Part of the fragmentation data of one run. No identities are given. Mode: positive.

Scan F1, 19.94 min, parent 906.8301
strong (>30%): 226.9504 362.9279 634.8801
medium (5-30%): 158.9624 227.9546 430.9152 498.9045 566.8885 702.8672 770.8493

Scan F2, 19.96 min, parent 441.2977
strong (>30%): 441.2955
medium (5-30%): 226.9495 320.1020 371.1701 399.2090 400.2356 422.3614 422.8401 438.2468 439.1641

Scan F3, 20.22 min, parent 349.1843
strong (>30%): 349.1839
medium (5-30%): 214.9151 232.9319 238.9298 254.0996 289.7360 302.6696 306.9087 318.1429 333.8965

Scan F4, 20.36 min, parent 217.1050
strong (>30%): 217.1037
medium (5-30%): 73.8944 77.9908 97.9910 110.9996 130.9699 143.0486 176.9698 177.8779 215.0890

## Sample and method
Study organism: Microbial and fungal isolates from lichen
MS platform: maXis
Run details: material: agar culture extract
Title: Lichen isolates
Accession: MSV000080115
